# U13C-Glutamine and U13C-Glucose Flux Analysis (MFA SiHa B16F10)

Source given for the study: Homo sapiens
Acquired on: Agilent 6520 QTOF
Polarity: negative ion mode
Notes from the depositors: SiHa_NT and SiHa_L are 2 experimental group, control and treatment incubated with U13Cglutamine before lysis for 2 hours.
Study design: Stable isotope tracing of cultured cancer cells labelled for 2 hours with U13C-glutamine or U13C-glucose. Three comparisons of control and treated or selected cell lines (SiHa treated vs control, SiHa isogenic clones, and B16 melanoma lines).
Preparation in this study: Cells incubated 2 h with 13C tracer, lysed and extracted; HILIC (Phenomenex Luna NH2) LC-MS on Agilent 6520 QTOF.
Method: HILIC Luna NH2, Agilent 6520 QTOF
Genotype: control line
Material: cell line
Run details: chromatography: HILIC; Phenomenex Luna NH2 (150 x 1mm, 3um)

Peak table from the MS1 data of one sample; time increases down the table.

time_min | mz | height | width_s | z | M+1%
18.18 | 254.957 | 1.5e3 | 46 | - | -
18.20 | 254.899 | 1.5e3 | 17 | - | -
18.20 | 235.109 | 1.0e3 | 12 | - | -
18.22 | 270.930 | 2.0e3 | 11 | - | -
18.22 | 205.036 | 1.6e3 | 17 | - | -
18.23 | 300.008 | 1.7e3 | 8 | - | -
18.25 | 298.005 | 2.5e3 | 19 | - | -
18.25 | 212.914 | 2.0e3 | 12 | - | -
18.25 | 188.906 | 1.5e3 | 9 | - | -
18.25 | 130.023 | 1.2e3 | 25 | - | -
18.27 | 956.973 | 3.5e3 | 6 | - | -
18.27 | 691.975 | 3.4e3 | 6 | - | -
18.27 | 880.019 | 3.4e3 | 5 | - | -
18.27 | 590.063 | 2.7e3 | 19 | 1 | 35
18.27 | 1030.012 | 2.3e3 | 4 | - | -
18.27 | 372.971 | 1.5e3 | 19 | - | -
18.27 | 1033.988 | 1.2e3 | 9 | - | -
18.27 | 605.997 | 1.0e3 | 9 | - | -
18.27 | 375.980 | 9.9e2 | 19 | - | -
18.28 | 129.020 | 2.5e3 | 26 | - | -
18.28 | 585.046 | 2.3e3 | 21 | 1 | 30
18.28 | 176.978 | 2.1e3 | 10 | - | -
18.28 | 374.976 | 1.4e3 | 11 | - | -
18.30 | 299.008 | 2.2e3 | 22 | - | -
18.30 | 131.026 | 2.1e3 | 20 | - | -
18.30 | 116.026 | 1.7e3 | 18 | - | -
18.30 | 285.101 | 1.2e3 | 8 | - | -
18.30 | 293.995 | 1.1e3 | 27 | - | -
18.32 | 295.995 | 2.4e3 | 20 | - | -
18.32 | 147.030 | 1.3e3 | 19 | - | -
18.32 | 402.991 | 9.5e2 | 25 | - | -
18.33 | 150.943 | 1.6e3 | 8 | - | -
18.33 | 132.029 | 1.3e3 | 33 | - | -
18.33 | 395.867 | 1.1e3 | 44 | - | -
18.35 | 259.921 | 1.0e3 | 26 | - | -
18.37 | 300.011 | 1.8e3 | 22 | - | -
18.37 | 253.017 | 1.3e3 | 13 | - | -
18.37 | 230.859 | 1.1e3 | 12 | - | -
18.38 | 233.042 | 1.3e3 | 20 | - | -
18.38 | 330.900 | 1.3e3 | 20 | - | -
